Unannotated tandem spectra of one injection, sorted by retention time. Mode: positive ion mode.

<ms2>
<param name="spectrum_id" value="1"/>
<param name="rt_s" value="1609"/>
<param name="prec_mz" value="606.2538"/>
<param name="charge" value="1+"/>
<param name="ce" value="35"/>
<productMz>473.160 588.388 570.765 228.244 517.740 368.658 428.229 357.393 360.024 246.181 589.540 356.001 344.145</productMz>
<I>1.00 0.25 0.15 0.09 0.09 0.09 0.08 0.07 0.07 0.04 0.04 0.04 0.04</I>
</ms2>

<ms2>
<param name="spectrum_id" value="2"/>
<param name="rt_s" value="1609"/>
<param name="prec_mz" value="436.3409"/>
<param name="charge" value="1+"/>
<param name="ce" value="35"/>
<productMz>391.229 339.215 418.016 370.170 363.132 418.876 400.076 394.964 404.079 308.324 351.320 286.018 289.278 245.081 337.140 148.909 165.962</productMz>
<I>1.00 0.33 0.29 0.28 0.23 0.20 0.17 0.11 0.10 0.09 0.08 0.08 0.07 0.06 0.04 0.04 0.03</I>
</ms2>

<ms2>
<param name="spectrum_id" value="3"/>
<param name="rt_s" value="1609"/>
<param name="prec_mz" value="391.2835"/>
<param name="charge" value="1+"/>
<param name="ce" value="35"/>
<productMz>148.991 374.124 279.996 149.977 168.027 348.250 279.068 382.742 372.056 384.189 167.201 380.964 289.279 346.040 278.220 266.031 346.987 318.167 238.288 292.082 228.285 314.224</productMz>
<I>1.00 0.87 0.81 0.56 0.44 0.42 0.42 0.33 0.33 0.32 0.32 0.29 0.25 0.24 0.18 0.16 0.16 0.13 0.10 0.09 0.08 0.07</I>
</ms2>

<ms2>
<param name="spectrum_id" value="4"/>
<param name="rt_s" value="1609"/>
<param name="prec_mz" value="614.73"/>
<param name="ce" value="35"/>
<productMz>564.325 491.827 499.272 606.612 587.113 578.231 596.444 395.006 435.042 605.823 552.277 554.873 578.893 533.863 520.510 460.970 509.343 523.842 254.119 394.291 587.741 581.645</productMz>
<I>1.00 0.43 0.37 0.36 0.27 0.25 0.25 0.23 0.22 0.22 0.20 0.19 0.19 0.18 0.18 0.17 0.16 0.16 0.16 0.13 0.12 0.12</I>
</ms2>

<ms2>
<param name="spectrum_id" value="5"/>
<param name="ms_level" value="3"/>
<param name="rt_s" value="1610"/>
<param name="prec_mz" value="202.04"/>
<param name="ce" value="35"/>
<productMz>183.959 141.989 174.051 115.955 124.022 97.990 166.116 155.936</productMz>
<I>1.00 0.16 0.14 0.14 0.06 0.06 0.04 0.03</I>
</ms2>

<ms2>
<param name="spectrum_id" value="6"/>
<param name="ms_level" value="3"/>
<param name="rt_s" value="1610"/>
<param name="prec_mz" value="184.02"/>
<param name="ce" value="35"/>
<productMz>142.046 124.157 165.822 155.821</productMz>
<I>1.00 0.24 0.23 0.11</I>
</ms2>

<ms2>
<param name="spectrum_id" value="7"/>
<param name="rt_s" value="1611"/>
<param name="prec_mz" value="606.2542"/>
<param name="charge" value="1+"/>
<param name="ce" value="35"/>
<productMz>473.214 374.061 361.264 456.165 497.661 588.321 593.133 228.146 589.319 445.265 570.506</productMz>
<I>1.00 0.28 0.06 0.05 0.04 0.04 0.04 0.04 0.04 0.04 0.03</I>
</ms2>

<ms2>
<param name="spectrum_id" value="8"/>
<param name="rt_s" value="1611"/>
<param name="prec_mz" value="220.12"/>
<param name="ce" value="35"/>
<productMz>202.089 184.004 89.921 174.186</productMz>
<I>1.00 0.30 0.19 0.04</I>
</ms2>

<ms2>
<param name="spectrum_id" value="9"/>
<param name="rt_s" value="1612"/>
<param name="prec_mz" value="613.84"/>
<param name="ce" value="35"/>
<productMz>572.516 531.408 577.645 425.712 533.508 532.126 491.688 365.779 483.438 487.005 520.164 548.471 596.547 433.111 450.323 514.781 574.737 527.736 578.723 595.070</productMz>
<I>1.00 0.95 0.68 0.52 0.51 0.46 0.36 0.34 0.29 0.28 0.28 0.26 0.24 0.22 0.22 0.20 0.19 0.17 0.13 0.08</I>
</ms2>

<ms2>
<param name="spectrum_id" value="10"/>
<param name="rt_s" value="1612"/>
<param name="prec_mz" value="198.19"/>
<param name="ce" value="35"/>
<productMz>180.075 83.041 121.134 97.009 156.976 181.191 80.993 162.982 109.026 111.028 110.064 170.038 135.156 142.130 124.997 138.818 129.145 71.040 174.904 86.039</productMz>
<I>1.00 0.28 0.26 0.21 0.19 0.13 0.11 0.09 0.09 0.09 0.08 0.07 0.05 0.05 0.05 0.05 0.05 0.05 0.04 0.03</I>
</ms2>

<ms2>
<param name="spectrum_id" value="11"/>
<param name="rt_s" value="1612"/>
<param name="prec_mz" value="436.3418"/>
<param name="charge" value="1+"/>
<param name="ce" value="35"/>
<productMz>391.216 289.261 418.367 423.072 424.077 232.236 363.260 198.953 271.009 349.256 376.915 352.003 400.251 419.376 402.852 263.219 392.121 337.236</productMz>
<I>1.00 0.21 0.18 0.18 0.10 0.08 0.08 0.07 0.07 0.05 0.05 0.05 0.05 0.04 0.04 0.04 0.04 0.03</I>
</ms2>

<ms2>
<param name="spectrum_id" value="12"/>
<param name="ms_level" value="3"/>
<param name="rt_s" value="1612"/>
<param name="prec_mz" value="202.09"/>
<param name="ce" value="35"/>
<productMz>184.081 115.879 123.867 174.162 141.943 166.035 171.956</productMz>
<I>1.00 0.13 0.13 0.09 0.07 0.04 0.03</I>
</ms2>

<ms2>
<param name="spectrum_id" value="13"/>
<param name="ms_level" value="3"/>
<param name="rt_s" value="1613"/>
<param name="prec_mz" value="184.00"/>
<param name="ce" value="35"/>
<productMz>141.821 124.106 165.968 156.191 123.485 84.581</productMz>
<I>1.00 0.25 0.24 0.18 0.09 0.07</I>
</ms2>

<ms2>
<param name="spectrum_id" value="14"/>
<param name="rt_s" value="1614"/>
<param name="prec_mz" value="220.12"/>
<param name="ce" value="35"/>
<productMz>202.068 183.889 89.873 174.085 97.888 115.911</productMz>
<I>1.00 0.30 0.30 0.09 0.03 0.03</I>
</ms2>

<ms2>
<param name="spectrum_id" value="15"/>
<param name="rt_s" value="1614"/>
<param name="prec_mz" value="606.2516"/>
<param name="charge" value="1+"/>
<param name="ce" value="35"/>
<productMz>473.190 591.019 374.206 588.517 361.173 594.969 548.957 356.059 445.519 562.450 298.032</productMz>
<I>1.00 0.58 0.44 0.30 0.20 0.09 0.06 0.05 0.05 0.05 0.04</I>
</ms2>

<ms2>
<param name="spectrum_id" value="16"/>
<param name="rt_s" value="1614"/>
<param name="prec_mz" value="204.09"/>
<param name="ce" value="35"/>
<productMz>167.960 186.006 162.917 113.956 125.957 143.962 157.912 155.979 137.987 187.073 96.017 144.886 180.919 150.010 176.216 83.970</productMz>
<I>1.00 0.48 0.43 0.42 0.29 0.23 0.19 0.17 0.16 0.14 0.10 0.05 0.04 0.04 0.04 0.03</I>
</ms2>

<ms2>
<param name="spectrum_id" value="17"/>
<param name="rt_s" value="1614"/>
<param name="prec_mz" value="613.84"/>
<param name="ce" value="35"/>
<productMz>604.183 595.055 515.063 596.363 492.771 523.803 555.439 547.637 587.222 601.224 320.146 397.937 329.706 515.913 487.176 412.984 523.003 447.748 584.787 582.914 570.245 295.195</productMz>
<I>1.00 0.82 0.44 0.32 0.29 0.26 0.25 0.24 0.22 0.22 0.20 0.20 0.18 0.18 0.18 0.16 0.16 0.15 0.14 0.13 0.11 0.10</I>
</ms2>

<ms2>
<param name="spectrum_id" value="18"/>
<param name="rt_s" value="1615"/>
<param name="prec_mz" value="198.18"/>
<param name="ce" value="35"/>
<productMz>180.053 111.081 82.921 107.013 181.091 97.016 156.886 80.900 94.912 162.948 152.040 92.901 71.922 124.883 122.931 156.176 153.133 120.913 128.139 135.091 98.134 69.016</productMz>
<I>1.00 0.59 0.38 0.26 0.26 0.20 0.19 0.17 0.15 0.15 0.12 0.11 0.11 0.10 0.09 0.09 0.08 0.06 0.06 0.06 0.05 0.05</I>
</ms2>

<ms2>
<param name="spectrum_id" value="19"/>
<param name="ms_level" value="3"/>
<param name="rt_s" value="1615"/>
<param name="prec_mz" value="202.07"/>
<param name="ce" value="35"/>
<productMz>184.053 115.911 173.991 141.915 124.051</productMz>
<I>1.00 0.21 0.10 0.08 0.05</I>
</ms2>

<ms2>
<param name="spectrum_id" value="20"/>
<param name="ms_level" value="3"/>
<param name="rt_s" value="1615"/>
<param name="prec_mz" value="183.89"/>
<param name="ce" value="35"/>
<productMz>141.950 166.005 124.058 156.083 111.934 84.997</productMz>
<I>1.00 0.37 0.23 0.11 0.06 0.04</I>
</ms2>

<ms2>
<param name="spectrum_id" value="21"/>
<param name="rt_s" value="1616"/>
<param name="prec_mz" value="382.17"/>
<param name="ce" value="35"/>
<productMz>220.020 364.451 363.652 373.450 346.125 359.081 324.918 293.302 341.028</productMz>
<I>1.00 0.12 0.09 0.09 0.07 0.04 0.04 0.03 0.03</I>
</ms2>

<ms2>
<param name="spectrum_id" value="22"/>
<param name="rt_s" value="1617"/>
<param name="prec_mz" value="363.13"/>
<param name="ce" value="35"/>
<productMz>263.141 345.181 308.258 264.221 353.674</productMz>
<I>1.00 0.09 0.06 0.05 0.03</I>
</ms2>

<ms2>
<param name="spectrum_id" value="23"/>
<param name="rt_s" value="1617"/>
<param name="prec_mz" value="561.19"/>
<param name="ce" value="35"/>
<productMz>542.355 543.151 525.043 547.129 550.117 489.659 513.431 534.594 518.325 552.641 382.466 549.080 511.055 340.120 544.188 523.152 446.323 529.693 499.161 364.296 398.302 399.172</productMz>
<I>1.00 0.89 0.61 0.34 0.25 0.21 0.20 0.19 0.19 0.18 0.17 0.16 0.13 0.13 0.11 0.10 0.10 0.09 0.08 0.08 0.08 0.05</I>
</ms2>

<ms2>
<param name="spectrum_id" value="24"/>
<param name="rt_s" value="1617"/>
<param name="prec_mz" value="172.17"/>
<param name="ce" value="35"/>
<productMz>153.904 126.011 148.884 150.928 103.892</productMz>
<I>1.00 0.46 0.04 0.04 0.04</I>
</ms2>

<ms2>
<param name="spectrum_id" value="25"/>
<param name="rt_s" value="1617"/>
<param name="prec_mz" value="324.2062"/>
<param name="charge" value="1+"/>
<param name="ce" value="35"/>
<productMz>269.169 268.308 307.325 296.973 234.975 288.955</productMz>
<I>1.00 0.35 0.12 0.06 0.05 0.04</I>
</ms2>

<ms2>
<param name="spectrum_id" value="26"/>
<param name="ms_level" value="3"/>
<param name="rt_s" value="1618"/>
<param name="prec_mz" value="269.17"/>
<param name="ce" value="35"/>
<productMz>213.261 212.168 119.884 183.979</productMz>
<I>1.00 0.46 0.08 0.05</I>
</ms2>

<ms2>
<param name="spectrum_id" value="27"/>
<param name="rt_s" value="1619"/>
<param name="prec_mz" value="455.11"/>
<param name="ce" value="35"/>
<productMz>293.093 329.160 427.202 437.156 275.072</productMz>
<I>1.00 0.17 0.05 0.03 0.03</I>
</ms2>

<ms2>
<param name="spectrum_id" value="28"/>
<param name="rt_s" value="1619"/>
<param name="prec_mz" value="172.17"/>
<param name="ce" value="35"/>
<productMz>130.897 154.030 126.067 129.916 99.973 143.993 83.918 112.994</productMz>
<I>1.00 0.96 0.33 0.12 0.08 0.07 0.04 0.03</I>
</ms2>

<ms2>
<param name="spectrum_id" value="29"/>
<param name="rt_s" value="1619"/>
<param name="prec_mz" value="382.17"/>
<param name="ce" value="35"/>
<productMz>220.122 364.330 370.184 351.268 346.214 202.118</productMz>
<I>1.00 0.20 0.06 0.03 0.03 0.03</I>
</ms2>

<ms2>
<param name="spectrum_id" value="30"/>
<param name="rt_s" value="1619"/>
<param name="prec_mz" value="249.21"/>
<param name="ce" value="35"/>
<productMz>172.929 230.925 116.845 175.071 177.023 232.134 149.041 150.161 221.009 156.854</productMz>
<I>1.00 0.26 0.11 0.06 0.05 0.04 0.04 0.04 0.03 0.03</I>
</ms2>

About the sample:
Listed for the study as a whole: food metagenome, blank sample
Mass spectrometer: LTQ-FT (Thermo Fisher Scientific)
Sample: food: Bread; organism: food metagenome
Study: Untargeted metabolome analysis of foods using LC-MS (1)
